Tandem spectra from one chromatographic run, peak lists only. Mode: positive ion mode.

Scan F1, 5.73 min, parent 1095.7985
184.0733	11
547.4677	3
688.4827	6
693.4507	2
730.5402	100
731.5433	58
732.5440	4
752.4993	3
752.5330	7
1095.7926	9

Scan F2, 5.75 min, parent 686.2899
121.0623	6
149.0233	35
167.0344	9
184.0692	2
205.0804	13
205.0984	3
222.2225	3
223.0695	13
261.1524	4
266.9928	10
279.1620	24
281.0529	20
297.0844	9
308.2979	2
341.0166	11
355.0714	91
371.0782	2
371.1027	87
391.2863	99
429.0887	25
430.0861	5
431.0822	14
445.1123	4
497.3981	3
545.4210	5
545.4601	100
545.4990	3
545.5308	3
547.4531	20
547.5001	9
651.4614	3
651.4989	11
668.5565	13
669.1544	5
669.5012	5
669.5755	11

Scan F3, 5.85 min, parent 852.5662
286.0699	1
304.0783	2
462.4573	2
549.4877	51
575.5280	11
756.5492	2
768.5198	9
816.5364	5
834.5500	9
835.5463	2
835.5916	1
852.5624	100

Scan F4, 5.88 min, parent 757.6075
86.0969	4
124.9996	10
166.0620	2
184.0721	100
184.9600	5
185.0748	37
494.3251	3
495.3284	4
503.3303	2
574.4921	3
755.1450	16

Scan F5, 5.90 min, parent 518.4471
69.0334	16
97.0280	21
115.0382	68
157.0509	6
175.0593	76
192.0807	5
206.1937	5
234.2215	2
336.3307	4
381.2879	4
381.3111	6
423.3837	10
483.3678	3
483.3905	3
500.4840	27
501.4091	18
501.4291	5
518.4451	100

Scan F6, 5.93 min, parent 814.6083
184.0732	12
628.5389	2
629.5417	13
756.5547	100
814.5974	23

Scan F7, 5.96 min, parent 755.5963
124.9997	3
184.0735	100
185.0774	8
566.5236	6
573.4868	3
696.4619	4
752.5300	2

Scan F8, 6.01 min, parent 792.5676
370.3560	2
603.5361	100
623.5062	2
651.5204	4
775.5497	11
792.5625	39

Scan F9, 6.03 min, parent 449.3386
59.0633	57
449.3381	100

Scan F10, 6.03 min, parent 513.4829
57.0726	3
69.0680	2
69.0750	2
81.0718	10
95.0831	3
97.1045	5
109.0977	4
109.1092	3
123.1143	8
417.4299	4
417.4508	9
435.4426	6
446.4036	4
453.3728	8
464.4052	14
477.4690	100
477.5041	3
495.4148	6
495.4767	99
495.5264	4
496.4143	6
496.4667	18
513.4829	40

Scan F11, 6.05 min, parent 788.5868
184.0732	3
361.2735	10
603.5359	88
647.5047	100
730.5385	16

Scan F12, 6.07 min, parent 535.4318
59.0607	2
91.0573	4
109.1045	3
119.0839	3
129.0545	2
145.1088	8
189.1558	3
193.1964	4
235.2298	3
237.2146	3
251.0458	5
281.2128	17
311.2558	100
398.0429	8
443.3760	7
443.3961	11
475.3103	7
479.2726	7
500.4249	26
517.4263	73
517.4841	14
517.5065	12

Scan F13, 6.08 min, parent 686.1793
149.0233	10
184.0727	2
205.0813	3
207.0299	6
223.0620	11
232.2034	4
233.2076	2
261.1518	2
265.0192	1
266.9975	7
279.1623	7
281.0525	26
297.0837	11
341.0173	4
355.0703	66
371.1026	42
373.0853	7
391.2856	22
408.3088	2
427.2953	3
429.0819	15
441.3177	2
447.1011	2
495.4259	2
495.4524	2
523.4802	2
527.4977	9
544.5106	2
545.4941	4
545.5180	2
643.4615	2
651.5301	2
668.5146	3
669.1661	5
683.9898	2
686.1843	100

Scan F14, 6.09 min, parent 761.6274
184.0735	25
576.5074	8
703.5783	100

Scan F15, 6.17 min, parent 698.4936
119.0852	18
206.1895	11
413.3254	4
500.4795	9
500.4960	4
518.4943	6
547.4034	3
557.4988	7
680.5481	36
681.4764	100
698.5031	76

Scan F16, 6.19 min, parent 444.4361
57.0382	2
75.0453	5
81.0714	2
83.0890	4
85.1022	2
93.0566	4
97.1033	6
111.1128	3
125.1360	5
141.1625	3
153.1729	3
163.1526	3
167.1793	5
181.1948	2
185.1174	18
209.2277	3
315.2511	10
395.3664	4
409.3694	6
409.3922	5
409.4053	2
427.3622	4
427.4142	100
427.4530	13
444.4388	78

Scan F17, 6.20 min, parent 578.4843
135.1173	3
189.1624	3
261.2141	2
263.2414	2
281.2117	11
283.2249	12
307.2282	4
311.2585	11
335.2571	19
337.2726	100
339.2933	4
543.4400	36
561.4556	31

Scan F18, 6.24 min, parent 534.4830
189.1612	3
206.1904	48
234.2219	14
328.3238	5
370.3362	4
504.4996	2
516.4756	100
534.4860	54

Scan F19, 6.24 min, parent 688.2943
208.2085	2
528.5004	2
529.5153	11
546.5184	6
547.4734	100
547.5323	24
670.5295	3

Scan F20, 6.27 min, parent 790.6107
184.0727	16
605.5444	9
649.5203	7
732.5547	100

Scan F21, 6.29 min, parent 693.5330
549.4877	2
550.4924	30
551.4955	23
552.4988	100

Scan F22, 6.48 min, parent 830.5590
625.5213	1
645.4868	1
647.5026	12
771.4966	13
830.5706	100

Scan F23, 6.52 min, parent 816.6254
184.0732	11
631.5660	16
758.5704	100
816.6139	34

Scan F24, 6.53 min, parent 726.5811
234.2220	30
528.5170	40
530.5120	2
545.5204	3
546.5242	23
564.5276	2
585.5246	32
708.5786	100

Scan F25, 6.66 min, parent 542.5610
83.0855	2
95.0855	3
97.1002	4
109.0987	3
123.1168	3
135.1172	2
151.1485	3
153.1626	2
225.0137	2
235.0336	2
271.2199	2
283.2295	3
285.2454	2
299.2580	9
313.2651	2
375.3969	3
471.4884	18
489.5039	38
507.3383	8
507.4425	14
507.5138	52
525.5282	100
542.5533	38

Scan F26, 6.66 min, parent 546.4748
69.0358	4
97.0285	7
115.0388	21
157.0489	3
175.0596	35
206.1904	6
224.2061	1
247.2137	2
337.2710	1
338.2748	1
340.2766	1
451.4178	2
464.4159	1
511.4141	1
528.5073	3
528.5356	2
529.3879	2
529.4407	3
529.4570	1
546.4689	100

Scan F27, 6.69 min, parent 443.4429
67.0616	5
93.0713	4
95.0857	9
97.0983	2
111.1234	6
137.1260	7
389.4034	12
389.4276	12
407.4120	10
407.4293	15
425.4384	100
426.3872	6

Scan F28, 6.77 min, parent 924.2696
121.0669	1
207.0409	1
221.0850	2
223.0666	2
266.9977	3
281.0491	3
281.0623	1
297.0748	1
297.0928	3
326.9706	1
341.0204	9
355.0727	25
369.1308	1
371.1011	18
415.0439	1
429.0915	19
445.1212	13
503.1033	3
503.1228	1
519.1334	2
593.1652	1
603.5668	1
651.1691	1
794.6269	1
794.6591	1
794.6758	1
809.7137	1
809.7537	1
827.7858	1
889.2336	10
889.2847	1
889.6874	2
889.7130	1
907.6909	1
924.2773	100

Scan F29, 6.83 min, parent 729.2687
184.0730	38
236.2373	19
237.2401	10
530.5284	3
531.5281	10
533.5457	3
548.5368	10
549.5437	40
567.5535	5
588.5463	2
710.5913	9
711.5992	100

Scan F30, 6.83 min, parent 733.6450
125.0000	4
184.0732	100
185.0762	38
186.0776	15
574.5472	10
592.5571	3
715.5927	10
731.2782	4

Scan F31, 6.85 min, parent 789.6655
184.0723	32
185.0778	5
186.0768	3
561.5336	4
603.5305	7
604.5381	73
648.5004	4
731.5269	2
731.6091	100
760.5871	13
771.5953	2

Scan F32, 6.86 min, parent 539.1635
147.0653	5
148.0658	3
149.0630	2
208.2063	10
209.2088	7
222.0874	2
223.0813	2
226.2151	2
236.2362	4
237.2410	3
257.2117	2
264.2691	2
265.2711	2
281.0519	12
282.0524	21
283.0497	24
284.0501	21
285.2422	4
311.2615	3
327.9688	3
328.9644	4
329.9656	5
339.2879	2
342.0217	2
343.0184	3
344.0148	4
416.0367	2
417.0370	5
418.0360	12
503.5024	4
506.1065	27
520.5070	4
521.4556	6
521.5118	41
522.1398	23
539.1648	100

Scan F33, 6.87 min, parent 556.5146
257.2118	17
283.2275	7
285.2433	43
311.2592	45
313.2745	9
339.2904	24
521.4579	100
539.4677	11

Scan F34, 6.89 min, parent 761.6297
86.0974	4
125.0000	10
184.0729	100
184.9610	5
185.0754	41
497.3439	2
578.5236	3
759.1653	17

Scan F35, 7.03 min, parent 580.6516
139.0418	6
181.0489	18
189.1596	3
197.1495	3
206.1927	25
207.0991	6
209.1190	3
237.1092	12
282.2783	7
282.2927	5
283.2240	10
301.1443	22
302.1521	16
311.2558	10
337.2764	10
339.2915	33
356.3477	3
451.3438	26
451.3643	5
461.3952	8
489.4075	7
506.3917	6
507.4117	6
517.4689	27
524.4221	6
544.5104	96
545.4547	14
545.4794	6
545.5319	8
547.4843	5
548.4937	5
562.4630	3
562.5237	100
562.5842	7
563.4688	38
563.5430	4

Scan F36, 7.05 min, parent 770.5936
184.0731	3
341.3055	4
342.3103	6
343.3124	3
627.5345	11
628.5411	16
629.5438	100
752.6096	2
753.6782	4

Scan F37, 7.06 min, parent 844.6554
184.0732	10
786.6017	100
844.6560	21

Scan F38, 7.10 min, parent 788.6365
125.0001	5
184.0736	100
185.0766	48
186.0780	22
603.5365	8
786.0970	10

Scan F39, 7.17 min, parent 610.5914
59.0625	14
283.2637	10
311.2581	16
312.2611	26
313.2638	18
337.2755	13
338.2771	27
339.2816	24
534.5259	4
573.4875	2
574.4913	4
575.4958	100
593.5054	28

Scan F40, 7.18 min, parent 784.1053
184.0730	100
724.4953	6
760.5974	4

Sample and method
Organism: Aedes albopictus
Study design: Aedes albopictus were reared under short-day (diapause-inducing) or long-day (diapause-averting) photoperiod. Eggs were snap-frozen 11 days after oviposition. The study compares metabolomic and lipidomic profiles of diapausing and non-diapausing eggs.
Sample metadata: time: 11 days post-oviposition; method: QTOF positive mode; treatment: long day photoperiod (16h light:8h dark), non-diapause; material: eggs
Project: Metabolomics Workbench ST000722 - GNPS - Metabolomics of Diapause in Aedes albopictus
